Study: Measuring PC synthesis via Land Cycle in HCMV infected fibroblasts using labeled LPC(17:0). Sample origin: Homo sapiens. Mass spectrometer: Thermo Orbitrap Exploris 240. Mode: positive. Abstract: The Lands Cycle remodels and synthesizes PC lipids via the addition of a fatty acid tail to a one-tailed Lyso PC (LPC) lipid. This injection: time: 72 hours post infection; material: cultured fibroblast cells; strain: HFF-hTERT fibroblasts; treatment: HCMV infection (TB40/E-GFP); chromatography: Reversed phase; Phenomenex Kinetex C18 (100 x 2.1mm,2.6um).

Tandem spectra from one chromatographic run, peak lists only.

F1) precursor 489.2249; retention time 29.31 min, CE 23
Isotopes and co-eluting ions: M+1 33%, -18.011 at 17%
peakList = [
    (489.2258,1000),
    (58.9146,72),
    (154.9068,67),
    (78.9512,66),
    (199.0898,65),
    (52.0607,64)
]

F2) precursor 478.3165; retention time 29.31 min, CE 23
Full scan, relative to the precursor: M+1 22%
peakList = [
    (145.4893,1000),
    (63.2984,927),
    (76.3507,905),
    (60.3146,898),
    (51.9453,836)
]

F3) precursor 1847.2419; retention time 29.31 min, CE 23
peakList = [
    (1032.5310,1000),
    (308.8098,897),
    (955.5526,763),
    (308.5417,758),
    (249.8498,705),
    (289.1838,697),
    (847.8252,672),
    (296.8433,661)
]

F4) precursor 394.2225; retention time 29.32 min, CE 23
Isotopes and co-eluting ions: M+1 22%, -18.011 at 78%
peakList = [
    (134.8468,1000),
    (177.2301,981),
    (359.1738,961),
    (101.1060,849)
]

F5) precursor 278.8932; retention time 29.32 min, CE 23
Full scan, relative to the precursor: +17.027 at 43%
peakList = [
    (51.0229,1000),
    (54.0537,928),
    (216.8588,800)
]

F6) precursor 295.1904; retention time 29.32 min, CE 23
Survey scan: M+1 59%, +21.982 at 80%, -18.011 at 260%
peakList = [
    (164.9205,1000),
    (59.0018,618),
    (111.0344,614),
    (144.0254,577),
    (98.8637,561)
]

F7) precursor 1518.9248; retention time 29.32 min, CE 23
peakList = [
    (662.6125,1000),
    (208.4428,943),
    (448.1389,872),
    (896.1694,850),
    (576.6923,849),
    (187.3290,791),
    (666.4156,782),
    (360.3808,724)
]

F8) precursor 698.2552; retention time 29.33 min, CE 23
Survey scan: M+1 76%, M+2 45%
peakList = [
    (239.0943,1000),
    (369.1223,996),
    (295.1032,986),
    (221.0833,592),
    (592.2134,566),
    (173.1905,536),
    (334.1571,473),
    (256.7711,473),
    (389.9672,452)
]

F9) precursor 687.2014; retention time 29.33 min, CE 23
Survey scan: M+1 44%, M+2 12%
peakList = [
    (430.0898,1000),
    (432.0875,904),
    (431.0869,794),
    (358.0680,437),
    (356.0705,414),
    (357.0677,349),
    (359.0284,286),
    (239.0952,260),
    (208.0878,259),
    (355.0694,258),
    (274.1128,248),
    (130.1704,242),
    (92.0411,224),
    (355.9507,224)
]

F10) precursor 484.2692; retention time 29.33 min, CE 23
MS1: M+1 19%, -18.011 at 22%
peakList = [
    (484.2755,1000),
    (78.8965,676),
    (109.9358,605),
    (141.1765,545),
    (267.8054,524),
    (271.3339,522),
    (270.7549,512)
]

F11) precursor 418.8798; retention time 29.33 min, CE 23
peakList = [
    (304.2680,1000),
    (213.1006,762),
    (260.7940,734),
    (52.9153,667),
    (283.7552,620),
    (110.0166,601)
]

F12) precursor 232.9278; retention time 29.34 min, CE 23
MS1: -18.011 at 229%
peakList = [
    (88.9780,1000),
    (125.1236,702),
    (109.0572,656),
    (164.8884,620),
    (116.0841,617),
    (196.7772,604)
]

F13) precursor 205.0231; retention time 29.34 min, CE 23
peakList = [
    (205.0233,1000),
    (88.9781,122)
]

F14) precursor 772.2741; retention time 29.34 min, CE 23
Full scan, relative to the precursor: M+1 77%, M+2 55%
peakList = [
    (369.1209,1000),
    (80.9478,958),
    (133.9818,890),
    (247.7529,771),
    (459.9665,726)
]

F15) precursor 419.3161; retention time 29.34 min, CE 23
peakList = [
    (55.8986,1000),
    (304.9472,936),
    (136.0825,906),
    (380.6780,894),
    (315.7212,875),
    (120.1627,841),
    (290.6803,837),
    (282.9047,793)
]

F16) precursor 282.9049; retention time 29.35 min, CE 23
peakList = [
    (223.2171,1000),
    (115.0217,973),
    (108.8898,838),
    (260.3231,803),
    (128.9726,796),
    (168.1638,750)
]

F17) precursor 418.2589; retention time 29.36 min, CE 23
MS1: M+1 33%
peakList = [
    (197.7822,1000),
    (137.1540,949),
    (285.9906,908),
    (207.1903,857),
    (297.1044,846),
    (212.0240,816)
]

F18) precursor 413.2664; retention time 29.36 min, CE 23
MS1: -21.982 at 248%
peakList = [
    (413.2655,1000),
    (57.0102,166),
    (215.0366,158),
    (336.8243,156)
]

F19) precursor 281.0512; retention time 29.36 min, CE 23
peakList = [
    (281.0521,1000),
    (147.8492,724),
    (111.9785,653),
    (193.0525,626),
    (110.0860,598),
    (129.8432,579),
    (105.0811,573)
]

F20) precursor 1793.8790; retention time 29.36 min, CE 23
peakList = [
    (1409.5598,1000),
    (1536.4341,989),
    (1199.8433,930),
    (278.5037,861),
    (319.0439,831),
    (362.2207,771),
    (467.0897,744),
    (386.8920,739),
    (279.6114,736),
    (520.0909,711)
]

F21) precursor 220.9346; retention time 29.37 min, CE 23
peakList = [
    (90.9767,1000),
    (178.9359,303),
    (135.9133,264)
]

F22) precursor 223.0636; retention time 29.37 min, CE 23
peakList = [
    (223.0635,1000),
    (197.1396,159)
]

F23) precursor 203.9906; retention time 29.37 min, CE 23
peakList = [
    (203.9906,1000),
    (88.9781,174),
    (56.0721,133),
    (111.0912,123)
]

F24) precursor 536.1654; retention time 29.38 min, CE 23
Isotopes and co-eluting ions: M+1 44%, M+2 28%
peakList = [
    (299.0623,1000),
    (415.0367,424),
    (503.1069,278),
    (281.0507,272),
    (347.1861,234),
    (464.4358,226),
    (65.0597,215),
    (130.9455,208),
    (58.9849,205),
    (110.9156,196),
    (212.1441,193)
]

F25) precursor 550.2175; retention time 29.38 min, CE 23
peakList = [
    (149.9400,1000),
    (355.7247,975),
    (82.9940,902),
    (98.0574,854)
]

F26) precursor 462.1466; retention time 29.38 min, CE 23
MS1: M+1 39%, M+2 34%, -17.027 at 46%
peakList = [
    (51.9482,1000),
    (264.8640,940),
    (257.1745,814),
    (410.2588,777)
]

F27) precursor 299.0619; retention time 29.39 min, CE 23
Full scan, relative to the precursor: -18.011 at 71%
peakList = [
    (299.0624,1000),
    (76.0274,424),
    (171.9483,401),
    (200.2478,371),
    (172.8370,342)
]

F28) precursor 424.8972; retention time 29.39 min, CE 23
peakList = [
    (105.9676,1000),
    (69.9272,959),
    (198.8835,911)
]

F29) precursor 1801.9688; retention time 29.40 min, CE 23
peakList = [
    (1459.2231,1000),
    (321.3998,972),
    (998.6864,948),
    (1425.8605,920),
    (1187.0980,860),
    (652.2703,810),
    (941.0349,801),
    (905.3263,785),
    (284.2188,781),
    (309.4712,735)
]

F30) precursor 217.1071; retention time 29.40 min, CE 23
peakList = [
    (217.1068,1000),
    (86.9506,145)
]

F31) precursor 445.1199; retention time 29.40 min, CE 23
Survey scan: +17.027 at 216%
peakList = [
    (359.0273,1000),
    (438.2774,557),
    (227.0418,536),
    (86.9054,511),
    (119.9481,473)
]

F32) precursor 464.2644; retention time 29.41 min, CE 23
peakList = [
    (203.0854,1000),
    (418.0658,151),
    (167.8000,148),
    (80.9480,122)
]

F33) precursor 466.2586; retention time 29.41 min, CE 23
peakList = [
    (68.9463,1000),
    (378.0711,995),
    (66.0770,929),
    (450.4754,908),
    (205.8865,854),
    (197.2353,760)
]

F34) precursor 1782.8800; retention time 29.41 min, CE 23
peakList = [
    (731.5466,1000),
    (1708.8757,968),
    (1447.7792,951),
    (253.6113,836),
    (1412.1591,809),
    (204.4129,806),
    (247.6103,802),
    (355.3701,747)
]

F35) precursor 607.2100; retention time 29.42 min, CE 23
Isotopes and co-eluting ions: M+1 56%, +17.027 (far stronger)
peakList = [
    (88.9780,1000),
    (504.8885,932),
    (128.9255,782),
    (106.9224,711)
]

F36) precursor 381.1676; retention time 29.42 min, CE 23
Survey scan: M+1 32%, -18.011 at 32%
peakList = [
    (381.1670,1000),
    (322.3027,82),
    (352.9786,76),
    (248.9116,75),
    (304.9197,70),
    (143.0835,68),
    (190.1577,65),
    (175.0322,64)
]

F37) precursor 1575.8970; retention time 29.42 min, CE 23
peakList = [
    (544.1028,1000),
    (1429.8485,990),
    (379.0643,976),
    (375.6475,930),
    (871.1982,923),
    (164.9514,920),
    (202.5074,875),
    (466.8125,861),
    (171.1691,855),
    (420.7528,848)
]

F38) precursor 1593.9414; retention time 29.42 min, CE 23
peakList = [
    (941.8911,1000),
    (606.9435,959),
    (1133.9290,905),
    (476.6138,876),
    (262.8036,866),
    (196.9330,854)
]

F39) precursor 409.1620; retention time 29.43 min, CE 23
peakList = [
    (409.1631,1000),
    (375.8071,345),
    (156.8602,326),
    (389.3297,300)
]

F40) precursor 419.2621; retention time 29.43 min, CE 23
peakList = [
    (98.3968,1000),
    (283.9095,952),
    (213.1718,940),
    (88.1860,934),
    (117.2991,903),
    (64.1480,894),
    (79.5206,883),
    (180.8319,774),
    (119.7686,773)
]

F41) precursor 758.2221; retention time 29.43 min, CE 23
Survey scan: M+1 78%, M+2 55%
peakList = [
    (299.0616,1000),
    (429.0887,632),
    (503.1072,597),
    (355.0699,502),
    (359.0284,459),
    (415.0365,417),
    (281.0508,369),
    (239.0954,206),
    (221.0849,183),
    (149.0449,131),
    (341.0188,117),
    (225.0431,105),
    (167.0556,89),
    (295.1038,77)
]

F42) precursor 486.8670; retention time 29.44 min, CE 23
peakList = [
    (363.9936,1000),
    (156.9356,1000),
    (382.7109,995),
    (313.0407,994),
    (195.1126,985),
    (156.0917,944),
    (126.1362,864)
]

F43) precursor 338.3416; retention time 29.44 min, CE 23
peakList = [
    (338.3423,1000),
    (84.9730,345),
    (60.9009,338),
    (52.0291,290),
    (263.9307,276),
    (108.8829,265),
    (207.9695,262),
    (195.7862,260)
]

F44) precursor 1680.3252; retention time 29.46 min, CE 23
peakList = [
    (482.5775,1000),
    (370.3730,975),
    (254.1011,906),
    (752.2579,852),
    (1025.2751,803)
]

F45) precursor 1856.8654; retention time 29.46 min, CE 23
peakList = [
    (1441.3535,1000),
    (737.1834,918),
    (1686.4584,904),
    (738.6521,895),
    (512.6662,877),
    (482.6045,843),
    (156.1515,831),
    (483.4909,763),
    (254.0538,756)
]

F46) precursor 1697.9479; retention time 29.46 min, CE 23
peakList = [
    (354.9153,1000),
    (614.9531,972),
    (377.3731,877),
    (161.8325,849),
    (1003.7971,834),
    (322.0985,814),
    (695.5024,802),
    (276.4645,781),
    (297.5384,713),
    (262.1917,704),
    (273.0161,630)
]

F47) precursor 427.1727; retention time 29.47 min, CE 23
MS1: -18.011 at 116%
peakList = [
    (427.1742,1000),
    (88.9783,225),
    (123.0384,224),
    (131.0930,214),
    (73.8749,202),
    (254.0220,201)
]

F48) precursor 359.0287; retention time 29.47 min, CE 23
peakList = [
    (136.6500,1000),
    (291.5340,966),
    (103.7683,959),
    (66.5152,950),
    (100.0495,947),
    (294.4578,903),
    (53.4513,896),
    (103.7729,865),
    (138.5285,855)
]

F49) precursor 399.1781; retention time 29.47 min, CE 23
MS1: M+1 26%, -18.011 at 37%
peakList = [
    (399.1778,1000),
    (202.0657,36),
    (154.0256,28),
    (112.0182,26),
    (116.8759,24),
    (374.3758,23),
    (57.0882,22),
    (163.9065,22)
]

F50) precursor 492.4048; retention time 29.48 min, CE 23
peakList = [
    (116.6250,1000),
    (83.7888,994),
    (61.9597,929),
    (113.5421,894),
    (111.8485,877),
    (127.2060,875),
    (102.9786,860)
]

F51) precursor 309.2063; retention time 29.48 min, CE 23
peakList = [
    (81.0079,1000),
    (203.0710,932),
    (75.8811,925),
    (90.1244,903),
    (86.8689,824)
]

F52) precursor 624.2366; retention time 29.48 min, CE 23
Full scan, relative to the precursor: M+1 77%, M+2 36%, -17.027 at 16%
peakList = [
    (119.0296,1000),
    (113.0656,932),
    (91.5562,827),
    (214.4932,823),
    (224.0418,819),
    (70.3445,790),
    (78.5590,772),
    (129.7179,746)
]

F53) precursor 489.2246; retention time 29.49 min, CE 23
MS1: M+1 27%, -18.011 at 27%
peakList = [
    (489.2258,1000),
    (212.8250,83),
    (400.9851,79),
    (299.0490,78),
    (303.9243,71),
    (136.0817,63)
]

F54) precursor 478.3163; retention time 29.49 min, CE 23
peakList = [
    (222.1810,1000),
    (83.1053,941),
    (53.9902,933),
    (89.0579,897),
    (75.0583,892),
    (162.8818,811)
]

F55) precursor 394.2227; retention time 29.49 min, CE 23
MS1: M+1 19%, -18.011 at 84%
peakList = [
    (390.3313,1000),
    (68.9987,872),
    (88.0617,870),
    (145.1255,866),
    (366.3950,836),
    (234.2872,832),
    (384.7260,817),
    (152.9756,757)
]

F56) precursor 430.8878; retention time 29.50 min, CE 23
peakList = [
    (361.0269,1000),
    (265.8400,454),
    (360.0331,416),
    (222.0604,407),
    (359.0306,396),
    (70.9358,372)
]

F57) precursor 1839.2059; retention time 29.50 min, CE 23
peakList = [
    (533.3903,1000),
    (678.8653,986),
    (1423.5315,983),
    (559.2070,929),
    (1200.8196,918),
    (167.4177,876),
    (481.2652,874),
    (180.5955,866)
]

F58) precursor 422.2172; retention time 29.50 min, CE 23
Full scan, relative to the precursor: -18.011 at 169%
peakList = [
    (263.3065,1000),
    (144.5550,981),
    (78.8684,980),
    (102.0992,960),
    (58.8467,949),
    (192.2483,948),
    (50.7360,916),
    (91.6307,909),
    (53.2311,904),
    (179.6451,901),
    (198.4711,900),
    (82.2375,889),
    (146.7435,850)
]

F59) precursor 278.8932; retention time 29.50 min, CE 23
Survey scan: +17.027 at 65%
peakList = [
    (248.9320,1000),
    (148.8165,779)
]

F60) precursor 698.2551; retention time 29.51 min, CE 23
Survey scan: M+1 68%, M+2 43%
peakList = [
    (369.1227,1000),
    (295.1033,993),
    (239.0953,746),
    (221.0847,729),
    (76.9847,450),
    (274.2309,438),
    (194.1713,430),
    (304.2848,424)
]

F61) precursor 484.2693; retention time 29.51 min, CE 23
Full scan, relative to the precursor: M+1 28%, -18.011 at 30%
peakList = [
    (148.0621,1000),
    (120.0032,913),
    (148.9254,874),
    (476.1166,787)
]

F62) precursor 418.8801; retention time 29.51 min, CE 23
peakList = [
    (105.4216,1000),
    (398.6184,876),
    (276.8369,872),
    (315.6313,869),
    (72.8532,866),
    (177.7666,817),
    (81.4797,813),
    (371.3495,800),
    (162.2126,746)
]

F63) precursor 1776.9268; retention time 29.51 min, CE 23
peakList = [
    (1700.5996,1000),
    (1420.5221,977),
    (1169.1829,961),
    (398.2632,934),
    (261.1051,931),
    (1076.5089,903),
    (249.7412,891),
    (650.9897,887),
    (218.8445,847),
    (337.7168,847),
    (462.4570,800),
    (210.1745,777)
]

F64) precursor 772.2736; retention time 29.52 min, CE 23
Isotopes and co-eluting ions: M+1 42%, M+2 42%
peakList = [
    (431.8312,1000),
    (620.5133,915),
    (128.1690,906),
    (356.8015,868),
    (377.0422,861),
    (83.0483,832)
]

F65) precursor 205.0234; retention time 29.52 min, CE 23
peakList = [
    (205.0231,1000),
    (64.9319,111),
    (141.9337,109),
    (143.9457,104)
]

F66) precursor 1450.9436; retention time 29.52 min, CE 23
peakList = [
    (525.1010,1000),
    (701.2296,936),
    (167.9332,928),
    (577.1954,920),
    (396.8434,880)
]

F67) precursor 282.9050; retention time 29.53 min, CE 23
peakList = [
    (88.9783,1000),
    (77.0450,665),
    (86.1232,644)
]

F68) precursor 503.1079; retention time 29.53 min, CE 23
peakList = [
    (299.0621,1000),
    (415.0361,773),
    (149.0450,356),
    (368.9580,331),
    (434.7314,304),
    (281.0507,274),
    (178.9826,256),
    (150.1548,235),
    (212.8954,234),
    (317.2830,232),
    (122.8519,229),
    (429.3757,225),
    (119.8387,208)
]

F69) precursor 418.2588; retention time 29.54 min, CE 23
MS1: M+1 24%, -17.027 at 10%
peakList = [
    (50.5799,1000),
    (336.5546,990),
    (295.9521,979),
    (56.6419,898),
    (92.5017,862),
    (160.0526,827),
    (61.1039,804),
    (130.5358,768),
    (321.2188,767),
    (59.1121,750)
]

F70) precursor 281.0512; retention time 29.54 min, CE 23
peakList = [
    (281.0515,1000),
    (92.1507,375),
    (165.6877,373),
    (70.1704,360),
    (152.7069,360),
    (133.2636,349),
    (130.4995,337),
    (108.2784,335),
    (52.1477,330),
    (173.5402,324),
    (163.8292,322),
    (62.8711,296)
]

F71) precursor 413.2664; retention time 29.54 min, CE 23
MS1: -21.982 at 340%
peakList = [
    (413.2657,1000),
    (82.3248,156),
    (232.8941,150),
    (271.3550,146),
    (335.5786,145),
    (67.7336,142),
    (259.6705,142),
    (95.6798,132)
]

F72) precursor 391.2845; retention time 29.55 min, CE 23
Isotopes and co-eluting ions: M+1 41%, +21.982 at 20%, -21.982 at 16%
peakList = [
    (156.8255,1000),
    (85.0413,844),
    (96.0906,837),
    (145.0206,833),
    (88.9781,814),
    (73.9802,776),
    (78.9248,744)
]

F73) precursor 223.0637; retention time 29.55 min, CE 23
peakList = [
    (223.0637,1000),
    (81.3238,188),
    (72.1198,174),
    (195.7547,161),
    (203.5883,158),
    (55.1038,157),
    (96.4031,152),
    (84.2689,151),
    (60.7463,143),
    (58.1638,138),
    (96.2500,137)
]

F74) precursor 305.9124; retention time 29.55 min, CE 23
peakList = [
    (125.0117,1000),
    (50.7048,934),
    (169.5569,861),
    (79.1632,858),
    (101.2626,853),
    (87.4138,808)
]

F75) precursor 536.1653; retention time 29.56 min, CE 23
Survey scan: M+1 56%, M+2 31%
peakList = [
    (299.0612,1000),
    (415.0381,462),
    (503.1076,396),
    (232.2332,238),
    (368.0816,230),
    (469.7803,225),
    (281.0528,222),
    (108.8872,203),
    (201.2276,197)
]

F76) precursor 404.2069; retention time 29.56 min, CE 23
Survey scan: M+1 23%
peakList = [
    (301.6672,1000),
    (114.9149,970),
    (57.1569,959),
    (179.2855,956),
    (76.1611,945),
    (87.9818,884),
    (51.4579,876),
    (61.3846,876),
    (69.7440,865),
    (54.4985,838),
    (178.4613,832),
    (96.4144,821),
    (212.5506,817)
]

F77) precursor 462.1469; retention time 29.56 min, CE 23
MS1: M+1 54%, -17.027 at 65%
peakList = [
    (307.3373,1000),
    (122.9660,756),
    (179.8043,724),
    (74.0374,683),
    (451.8773,671),
    (402.1996,648),
    (346.7931,637)
]

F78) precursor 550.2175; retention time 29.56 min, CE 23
peakList = [
    (141.2771,1000),
    (223.7158,910),
    (66.5252,906),
    (230.8683,891),
    (113.7487,826)
]

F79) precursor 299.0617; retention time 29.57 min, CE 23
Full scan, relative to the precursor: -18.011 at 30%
peakList = [
    (131.9862,1000),
    (89.0753,935),
    (225.1272,875),
    (168.0512,837),
    (260.1774,808)
]

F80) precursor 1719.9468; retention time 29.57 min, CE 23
peakList = [
    (425.1802,1000),
    (192.6930,941),
    (377.8275,905),
    (423.9803,871),
    (750.6172,816),
    (1502.2012,814),
    (833.3302,805),
    (210.2723,751),
    (475.2122,731),
    (401.1791,713),
    (296.6804,711),
    (184.8393,710),
    (242.9353,688),
    (183.5575,686)
]

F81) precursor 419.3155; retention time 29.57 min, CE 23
peakList = [
    (175.1824,1000),
    (162.8818,973),
    (90.9069,850),
    (172.8180,847),
    (91.8773,833),
    (93.0929,801),
    (344.8701,748)
]

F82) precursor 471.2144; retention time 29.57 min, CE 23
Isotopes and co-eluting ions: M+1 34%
peakList = [
    (471.2142,1000),
    (111.8775,249),
    (171.9313,248),
    (66.9927,224)
]

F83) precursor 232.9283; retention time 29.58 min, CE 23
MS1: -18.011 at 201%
peakList = [
    (88.9781,1000),
    (100.8498,696),
    (169.1562,691),
    (150.9181,660),
    (129.0723,638),
    (103.0582,595)
]

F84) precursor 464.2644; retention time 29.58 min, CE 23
peakList = [
    (83.9824,1000),
    (393.3751,882),
    (79.9989,851),
    (295.2826,840),
    (273.7514,839),
    (218.9326,833),
    (60.9430,789)
]

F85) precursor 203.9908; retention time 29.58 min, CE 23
peakList = [
    (203.9902,1000),
    (88.9782,182)
]

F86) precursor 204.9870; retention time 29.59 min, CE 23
peakList = [
    (204.9870,1000),
    (88.9781,241),
    (161.9811,107),
    (71.0175,104)
]

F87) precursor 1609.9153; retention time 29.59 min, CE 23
peakList = [
    (150.3081,1000),
    (230.0889,984),
    (555.1875,872),
    (799.5826,852),
    (1520.2677,824),
    (771.6785,822)
]

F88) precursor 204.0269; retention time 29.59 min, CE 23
peakList = [
    (204.0270,1000),
    (68.0367,102),
    (88.9781,100)
]

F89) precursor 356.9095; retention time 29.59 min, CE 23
peakList = [
    (322.8065,1000),
    (178.8973,952),
    (174.8461,880)
]

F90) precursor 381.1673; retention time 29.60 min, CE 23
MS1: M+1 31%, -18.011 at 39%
peakList = [
    (381.1671,1000),
    (319.2533,62),
    (246.8518,52),
    (65.0425,52)
]

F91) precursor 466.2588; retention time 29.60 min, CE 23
peakList = [
    (92.1613,1000),
    (95.7907,878),
    (124.5873,854),
    (81.2458,852),
    (52.8809,844),
    (57.3966,840),
    (108.0495,836),
    (182.7390,829),
    (152.7474,800)
]
